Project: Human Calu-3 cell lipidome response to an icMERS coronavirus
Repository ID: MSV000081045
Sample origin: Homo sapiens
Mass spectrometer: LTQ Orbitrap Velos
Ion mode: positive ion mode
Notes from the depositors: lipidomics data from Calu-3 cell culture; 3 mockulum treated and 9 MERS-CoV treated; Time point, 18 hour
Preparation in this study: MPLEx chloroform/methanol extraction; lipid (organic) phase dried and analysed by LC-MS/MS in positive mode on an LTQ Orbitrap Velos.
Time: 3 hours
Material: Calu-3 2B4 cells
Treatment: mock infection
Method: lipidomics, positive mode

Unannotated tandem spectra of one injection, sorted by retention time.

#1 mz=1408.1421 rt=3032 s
Mass: 704.6741, 703.7592, 887.7305, 886.7692, 705.6368, 888.6865, 718.7041, 717.6984, 686.7197
I(rel): 999, 819, 731, 500, 246, 218, 42, 34, 30

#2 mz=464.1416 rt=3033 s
Mass: 343.0147, 361.0258, 149.0446, 342.0171, 326.9827, 151.0409, 341.0158, 147.0655, 360.0273, 359.0271
I(rel): 999, 599, 474, 221, 174, 148, 120, 119, 111, 97

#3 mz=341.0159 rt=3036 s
Mass: 324.9847, 341.0159, 285.2614, 267.2235, 95.0532, 108.9951, 97.0528, 80.9987, 123.0483, 111.0132
I(rel): 999, 693, 194, 124, 94, 80, 70, 66, 57, 46

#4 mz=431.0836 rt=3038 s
Mass: 342.9922, 342.0153, 341.0238, 360.9896, 360.1522
I(rel): 999, 183, 179, 136, 31

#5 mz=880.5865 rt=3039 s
Mass: 556.6313, 793.6011, 821.7012, 862.7410, 718.6378, 820.9072, 184.0768, 697.5884, 823.8159, 599.5843
I(rel): 999, 636, 557, 346, 215, 199, 187, 167, 158, 104

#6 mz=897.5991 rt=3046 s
Mass: 712.6973, 879.7709, 703.6139, 878.5023, 861.7160, 637.6149, 283.0597, 810.8751, 342.3412, 881.0854
I(rel): 999, 342, 281, 230, 198, 191, 188, 147, 140, 138

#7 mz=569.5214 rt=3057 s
Mass: 551.6241, 511.3931, 552.4338, 550.8880, 429.2220, 513.4177, 546.8897, 479.5015, 509.2393, 533.5049
I(rel): 999, 364, 357, 271, 160, 128, 121, 101, 98, 87

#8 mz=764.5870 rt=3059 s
Mass: 706.6119, 579.6429, 623.5983, 578.6458, 666.5696, 184.0170, 577.6496
I(rel): 999, 438, 162, 81, 72, 67, 59

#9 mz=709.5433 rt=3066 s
Mass: 184.0730, 185.0766, 186.0774, 187.0808
I(rel): 999, 344, 266, 32

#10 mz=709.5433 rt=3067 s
Mass: 183.9985, 184.9579, 185.9594
I(rel): 999, 366, 233

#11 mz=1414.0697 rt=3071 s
Mass: 707.6389, 706.6969, 708.6138, 721.6545, 720.6526, 890.6908, 889.6423, 1354.1002, 722.6486
I(rel): 999, 898, 233, 152, 133, 68, 50, 39, 35

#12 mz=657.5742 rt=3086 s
Mass: 639.5352, 599.4899, 640.5092, 621.5453, 537.5700, 597.4104, 581.5512, 339.0080, 612.4510, 526.5004
I(rel): 999, 461, 429, 165, 92, 91, 87, 85, 75, 73

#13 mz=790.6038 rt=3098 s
Mass: 732.6074, 605.6085, 649.5621, 183.9815, 772.6068, 604.6442, 692.5169, 603.5973, 731.6140
I(rel): 999, 966, 703, 305, 164, 144, 108, 80, 63

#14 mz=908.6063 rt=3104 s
Mass: 649.5834, 890.5782, 629.6591, 282.9962, 548.3931, 547.4463, 722.7043, 891.5900, 627.6374, 848.4905
I(rel): 999, 286, 273, 245, 210, 157, 150, 75, 65, 63

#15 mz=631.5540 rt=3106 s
Mass: 346.2520, 345.2634, 290.1918, 289.2102, 556.4560, 163.0504, 267.2083, 347.3026, 268.1871, 272.1888
I(rel): 999, 647, 222, 212, 211, 178, 171, 164, 161, 154

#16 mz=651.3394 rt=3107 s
Mass: 634.2159, 295.2393, 322.0003, 277.2483, 341.3724, 631.8245
I(rel): 999, 949, 514, 100, 69, 36

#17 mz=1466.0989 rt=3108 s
Mass: 733.6185, 732.6808, 734.5507, 747.6085, 748.5962, 746.6351, 916.6467, 1407.0197, 917.6279
I(rel): 999, 584, 541, 142, 86, 81, 61, 55, 40

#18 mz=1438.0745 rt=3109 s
Mass: 732.6486, 706.6534, 746.6887, 720.6884, 915.6796, 889.7428, 1379.1111
I(rel): 999, 907, 140, 124, 64, 56, 52

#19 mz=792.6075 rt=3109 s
Mass: 184.0729, 146.9815, 609.4834, 185.0764, 587.5035
I(rel): 999, 137, 102, 78, 62

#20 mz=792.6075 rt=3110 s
Mass: 734.5994, 733.5032, 183.9511, 651.5657, 607.6121, 609.5145, 774.4889
I(rel): 999, 503, 104, 89, 71, 55, 55

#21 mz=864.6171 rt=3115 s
Mass: 806.6758, 540.6165, 679.7697, 653.7341, 846.9047, 805.7804, 763.6896, 846.2250, 522.7343, 665.6802
I(rel): 999, 477, 414, 335, 145, 87, 86, 58, 50, 49

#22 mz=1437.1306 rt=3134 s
Mass: 732.6379, 915.6732, 705.6789, 746.6421, 719.6614, 916.6699, 733.6520, 706.6710
I(rel): 999, 989, 657, 100, 41, 35, 34, 33

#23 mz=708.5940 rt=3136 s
Mass: 184.0731, 185.0767, 186.0775, 124.9996
I(rel): 999, 337, 221, 61

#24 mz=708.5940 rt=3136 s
Mass: 184.0098, 184.9640, 185.9668, 690.6628
I(rel): 999, 377, 250, 60

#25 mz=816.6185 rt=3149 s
Mass: 631.7585, 757.6069, 758.6080, 718.5261, 184.0094, 629.6524, 630.7451, 798.9662, 633.5847, 799.7479
I(rel): 999, 595, 303, 210, 196, 139, 135, 103, 100, 78

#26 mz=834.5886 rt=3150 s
Mass: 184.0054, 649.6335, 185.0034, 747.5280, 185.9760, 627.7240, 207.9790, 736.7445
I(rel): 999, 327, 247, 137, 80, 60, 54, 34

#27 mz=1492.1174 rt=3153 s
Mass: 759.6135, 733.6052, 760.5845, 732.6012, 758.6273, 734.5840, 773.6318, 747.6373, 774.6220, 746.6234
I(rel): 999, 985, 698, 671, 608, 516, 154, 153, 110, 105

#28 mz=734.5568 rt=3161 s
Mass: 184.0215, 185.0005, 186.0092
I(rel): 999, 284, 112

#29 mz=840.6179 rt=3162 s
Mass: 655.6467, 782.6788, 654.8035, 653.6628, 629.7847, 840.6155, 781.6000, 641.6575
I(rel): 999, 730, 177, 69, 61, 55, 47, 41

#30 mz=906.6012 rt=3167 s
Mass: 846.6834, 526.3842, 650.4102, 847.5911, 478.4181, 308.1047, 429.1342, 845.8279, 889.8273, 888.9269
I(rel): 999, 493, 305, 155, 139, 126, 120, 103, 102, 97

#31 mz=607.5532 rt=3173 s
Mass: 265.2305, 266.2398, 267.2542, 268.2579, 322.2769, 532.6004, 321.3015, 247.2361, 248.2060, 249.1960
I(rel): 999, 868, 470, 335, 266, 250, 244, 179, 154, 97

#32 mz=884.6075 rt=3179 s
Mass: 824.5523, 502.4739, 628.2980, 825.6097, 184.0430, 478.4423, 503.4409, 866.8508, 867.7335, 605.8031
I(rel): 999, 393, 216, 141, 105, 105, 84, 80, 63, 59

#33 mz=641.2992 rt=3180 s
Mass: 624.2321, 267.2386, 340.0107, 249.2254, 622.3502, 623.0927
I(rel): 999, 854, 341, 57, 45, 38

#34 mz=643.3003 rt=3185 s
Mass: 626.2538, 267.2355, 341.9928, 625.2365, 269.3344, 340.0795, 341.1770, 249.2987
I(rel): 999, 414, 190, 157, 155, 72, 65, 62

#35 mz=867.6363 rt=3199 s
Mass: 809.6999, 808.5815, 807.6200, 656.7413, 849.8369, 682.6766, 655.7285, 684.6118, 782.6769, 726.7052
I(rel): 999, 216, 146, 100, 92, 49, 48, 44, 33, 30

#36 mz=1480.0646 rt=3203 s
Mass: 759.6335, 721.6136, 760.6168, 720.6176, 758.6339, 722.6083, 735.6505, 734.7417, 773.6237, 774.6453
I(rel): 999, 824, 588, 548, 441, 415, 111, 110, 105, 102

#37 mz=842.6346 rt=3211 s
Mass: 657.7104, 784.6761, 184.0009, 783.6202, 656.6630, 655.6588, 782.6681, 824.7601, 631.7717, 755.6452
I(rel): 999, 414, 296, 215, 134, 97, 69, 67, 47, 32

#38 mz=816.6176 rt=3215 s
Mass: 184.0728, 605.5483, 718.4812, 631.5547, 757.5011
I(rel): 999, 161, 102, 63, 39

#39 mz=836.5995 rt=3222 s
Mass: 651.6484, 184.0230, 185.0030, 186.0085, 749.5837, 738.7997, 629.6498, 754.7545
I(rel): 999, 921, 228, 68, 63, 44, 39, 33

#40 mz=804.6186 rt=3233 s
Mass: 184.0729, 621.4836, 146.9815, 605.5491, 745.4761, 599.5020, 649.5165, 313.2729
I(rel): 999, 448, 233, 208, 71, 65, 42, 34

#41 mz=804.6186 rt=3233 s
Mass: 746.5984, 605.6105, 745.5493, 649.5643, 621.4771, 744.6053, 183.9728, 761.4445, 619.5696
I(rel): 999, 898, 602, 139, 95, 64, 57, 43, 32

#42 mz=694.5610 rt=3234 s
Mass: 184.0731, 185.0767, 186.0775, 124.9997
I(rel): 999, 260, 109, 57

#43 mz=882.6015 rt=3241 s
Mass: 184.0729, 795.4911, 255.2317, 227.1997, 283.2610, 284.2655, 256.2353, 312.2964, 311.2943, 502.3287
I(rel): 999, 309, 226, 209, 185, 184, 180, 150, 137, 134

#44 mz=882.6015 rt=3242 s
Mass: 822.5110, 795.5546, 823.6406, 626.3577, 796.5607, 255.1902, 864.8475, 699.5807, 504.5059, 502.3822
I(rel): 999, 826, 480, 320, 310, 254, 178, 164, 151, 143

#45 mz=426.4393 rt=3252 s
Mass: 408.4803, 409.4716, 391.4004, 367.3523, 370.4264, 259.2275, 297.3009, 324.3770, 366.4044, 339.2665
I(rel): 999, 479, 84, 77, 75, 68, 62, 59, 58, 48

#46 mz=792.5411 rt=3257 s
Mass: 651.6365, 184.0572, 607.7001, 606.7368
I(rel): 999, 220, 146, 53

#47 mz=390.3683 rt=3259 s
Mass: 390.3703, 292.2993, 330.9620, 95.0848, 372.3178, 263.9127, 244.9824
I(rel): 999, 338, 22, 13, 12, 11, 10

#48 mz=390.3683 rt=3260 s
Mass: 292.3163, 372.3301, 373.3260, 330.2557, 271.2794, 290.2117, 355.2963, 163.1060, 244.1668
I(rel): 999, 426, 181, 51, 41, 34, 33, 31, 31

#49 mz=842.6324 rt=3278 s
Mass: 657.6753, 783.6574, 782.8346, 464.4882, 656.6586, 784.6602, 655.7305, 824.7153, 701.7263, 184.0537
I(rel): 999, 730, 177, 164, 163, 155, 104, 76, 59, 49

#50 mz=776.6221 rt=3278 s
Mass: 184.0730, 185.0767, 186.0775, 124.9997, 187.0808
I(rel): 999, 254, 206, 63, 39

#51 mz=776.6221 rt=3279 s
Mass: 591.6303, 577.6193, 607.5552, 635.6346, 183.9773, 718.6734, 717.5569, 733.5578
I(rel): 999, 648, 169, 144, 80, 60, 36, 31

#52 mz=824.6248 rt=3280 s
Mass: 639.5680, 765.4265, 766.6483, 625.5858, 742.5919, 183.9459, 806.5757, 723.6025, 184.9259, 726.6056
I(rel): 999, 460, 446, 393, 270, 242, 130, 128, 65, 65

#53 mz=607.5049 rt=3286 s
Mass: 279.2435, 589.5879, 551.3714, 265.1805, 261.2021, 267.1809, 266.1791, 309.3087, 277.2416, 135.0013
I(rel): 999, 122, 72, 59, 47, 47, 41, 41, 35, 34

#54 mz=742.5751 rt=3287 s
Mass: 601.6115, 184.0468, 682.6009, 683.5671
I(rel): 999, 529, 278, 112

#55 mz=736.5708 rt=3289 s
Mass: 184.0731, 185.0767, 186.0775
I(rel): 999, 249, 101

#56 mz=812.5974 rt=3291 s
Mass: 184.0730, 185.0766, 207.9978, 186.0775, 124.9996, 605.5488
I(rel): 999, 185, 120, 53, 36, 35

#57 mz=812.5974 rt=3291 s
Mass: 183.9962, 627.6046, 185.0049, 725.5809, 207.9344, 689.4667, 605.5815, 753.6120, 714.6315, 186.0103
I(rel): 999, 813, 209, 139, 134, 113, 111, 90, 85, 58

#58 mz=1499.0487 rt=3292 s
Mass: 767.6052, 733.7220, 732.6922, 766.6758, 781.7178, 764.8179, 756.6389, 757.7599, 706.6915, 765.7028
I(rel): 999, 549, 536, 440, 434, 398, 387, 347, 341, 336

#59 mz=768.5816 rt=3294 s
Mass: 183.9834, 627.5632, 709.5273, 184.9640, 708.5657, 626.5750
I(rel): 999, 207, 117, 77, 57, 33

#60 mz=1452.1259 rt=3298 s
Mass: 718.6527, 734.6150, 748.6150, 732.6731, 917.6460, 717.8583, 1393.1013, 735.6149, 901.7490
I(rel): 999, 645, 141, 107, 100, 67, 46, 45, 35
